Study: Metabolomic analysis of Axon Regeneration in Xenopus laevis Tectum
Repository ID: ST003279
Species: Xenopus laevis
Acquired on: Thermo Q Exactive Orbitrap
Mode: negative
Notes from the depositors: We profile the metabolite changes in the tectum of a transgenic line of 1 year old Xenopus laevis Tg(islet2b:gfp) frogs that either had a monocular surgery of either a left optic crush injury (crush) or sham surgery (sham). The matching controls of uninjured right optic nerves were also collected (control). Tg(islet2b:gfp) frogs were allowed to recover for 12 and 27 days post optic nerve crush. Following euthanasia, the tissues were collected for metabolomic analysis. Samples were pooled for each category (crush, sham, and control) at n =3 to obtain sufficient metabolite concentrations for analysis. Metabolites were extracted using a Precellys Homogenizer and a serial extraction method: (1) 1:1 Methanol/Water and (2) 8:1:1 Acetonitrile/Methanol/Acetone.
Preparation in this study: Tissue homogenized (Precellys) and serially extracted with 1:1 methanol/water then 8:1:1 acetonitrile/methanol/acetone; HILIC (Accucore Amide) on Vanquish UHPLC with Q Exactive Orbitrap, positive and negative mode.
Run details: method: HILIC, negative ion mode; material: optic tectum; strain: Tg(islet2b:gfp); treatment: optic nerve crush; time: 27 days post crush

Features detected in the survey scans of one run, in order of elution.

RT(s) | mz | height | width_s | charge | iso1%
187 | 197.923 | 2.0e3 | 16 | - | -
188 | 68.994 | 3.8e4 | 23 | - | -
188 | 177.865 | 2.4e4 | 23 | - | -
188 | 125.898 | 1.5e4 | 34 | - | -
188 | 112.982 | 1.4e4 | 8 | - | -
188 | 105.959 | 1.2e4 | 16 | - | -
188 | 127.896 | 8.2e3 | 14 | - | -
188 | 181.860 | 4.8e3 | 20 | - | -
188 | 180.878 | 3.7e3 | 9 | - | -
188 | 310.734 | 2.9e3 | 8 | - | -
188 | 286.073 | 2.5e3 | 6 | - | -
188 | 196.853 | 2.4e3 | 40 | - | -
188 | 112.997 | 2.0e3 | 40 | - | -
188 | 87.713 | 1.8e3 | 10 | - | -
189 | 486.069 | 2.1e3 | 17 | - | -
191 | 135.970 | 1.9e4 | 6 | - | -
191 | 195.805 | 1.0e4 | 6 | - | -
191 | 188.861 | 6.6e3 | 7 | - | -
191 | 209.061 | 4.3e3 | 39 | - | -
191 | 508.705 | 3.3e3 | 28 | - | -
191 | 301.100 | 2.1e3 | 6 | - | -
192 | 173.084 | 1.9e4 | 9 | - | -
192 | 249.099 | 6.5e3 | 9 | - | -
192 | 423.208 | 3.0e3 | 18 | - | -
192 | 237.795 | 2.2e3 | 12 | - | -
192 | 252.014 | 2.1e3 | 10 | - | -
192 | 212.834 | 2.1e3 | 20 | - | -
193 | 439.685 | 4.4e4 | 5 | - | -
193 | 381.161 | 4.2e4 | 9 | 1 | 25
193 | 180.899 | 4.0e4 | 8 | - | -
193 | 209.833 | 3.5e4 | 16 | - | -
193 | 157.870 | 3.5e4 | 17 | - | -
193 | 214.135 | 3.4e4 | 21 | - | -
193 | 148.007 | 3.4e4 | 16 | - | -
193 | 186.103 | 3.3e4 | 13 | 1 | 16
193 | 248.961 | 3.1e4 | 4 | - | -
193 | 172.867 | 2.9e4 | 12 | - | -
193 | 443.679 | 2.7e4 | 5 | - | -
193 | 135.970 | 2.7e4 | 6 | - | -
193 | 159.869 | 2.6e4 | 9 | - | -
193 | 259.817 | 2.5e4 | 5 | - | -
193 | 203.799 | 2.3e4 | 18 | - | -
193 | 178.815 | 2.1e4 | 9 | - | -
193 | 194.988 | 2.1e4 | 16 | - | -
193 | 142.896 | 2.0e4 | 8 | - | -
193 | 186.001 | 1.7e4 | 4 | - | -
193 | 316.948 | 1.7e4 | 6 | - | -
193 | 437.688 | 1.7e4 | 5 | - | -
193 | 176.817 | 1.7e4 | 9 | - | -
193 | 231.932 | 1.6e4 | 5 | - | -
193 | 214.880 | 1.5e4 | 5 | - | -
193 | 309.959 | 1.5e4 | 5 | - | -
193 | 153.991 | 1.5e4 | 45 | - | -
193 | 185.865 | 1.4e4 | 6 | - | -
193 | 129.975 | 1.4e4 | 4 | - | -
193 | 224.803 | 1.3e4 | 10 | - | -
193 | 110.999 | 1.2e4 | 21 | - | -
193 | 236.096 | 1.2e4 | 5 | - | -
193 | 264.935 | 1.1e4 | 6 | - | -
193 | 469.713 | 1.1e4 | 6 | - | -
193 | 250.112 | 1.1e4 | 19 | - | -
193 | 196.947 | 1.0e4 | 4 | - | -
193 | 174.094 | 1.0e4 | 5 | - | -
193 | 445.676 | 9.9e3 | 5 | - | -
193 | 270.066 | 9.5e3 | 5 | - | -
193 | 119.946 | 9.5e3 | 5 | - | -
193 | 159.844 | 9.4e3 | 5 | - | -
193 | 422.231 | 9.4e3 | 4 | - | -
193 | 172.091 | 9.4e3 | 10 | - | -
193 | 172.084 | 9.3e3 | 18 | - | -
193 | 159.878 | 8.5e3 | 6 | - | -
193 | 258.916 | 8.4e3 | 5 | - | -
193 | 130.956 | 8.4e3 | 6 | - | -
193 | 239.760 | 8.2e3 | 18 | - | -
193 | 112.987 | 8.0e3 | 17 | - | -
193 | 141.867 | 8.0e3 | 7 | - | -
193 | 163.846 | 7.8e3 | 4 | - | -
193 | 332.922 | 7.6e3 | 4 | - | -
193 | 161.849 | 7.4e3 | 6 | - | -
193 | 177.844 | 7.3e3 | 5 | - | -
193 | 170.944 | 7.2e3 | 9 | - | -
193 | 156.056 | 7.0e3 | 3 | - | -
193 | 118.930 | 6.7e3 | 9 | - | -
193 | 179.841 | 6.0e3 | 4 | - | -
193 | 88.003 | 5.8e3 | 17 | - | -
193 | 215.868 | 5.8e3 | 24 | - | -
193 | 263.115 | 5.7e3 | 17 | - | -
193 | 504.711 | 5.7e3 | 6 | - | -
193 | 138.005 | 5.6e3 | 17 | - | -
193 | 182.022 | 5.6e3 | 14 | - | -
193 | 245.948 | 5.6e3 | 5 | - | -
193 | 277.131 | 5.4e3 | 38 | - | -
193 | 223.849 | 5.2e3 | 10 | - | -
193 | 506.708 | 4.9e3 | 32 | - | -
193 | 267.953 | 4.7e3 | 7 | - | -
193 | 256.822 | 4.7e3 | 7 | - | -
193 | 452.680 | 4.6e3 | 6 | - | -
193 | 159.859 | 4.6e3 | 10 | - | -
193 | 167.931 | 4.4e3 | 21 | - | -
193 | 236.081 | 4.4e3 | 8 | - | -
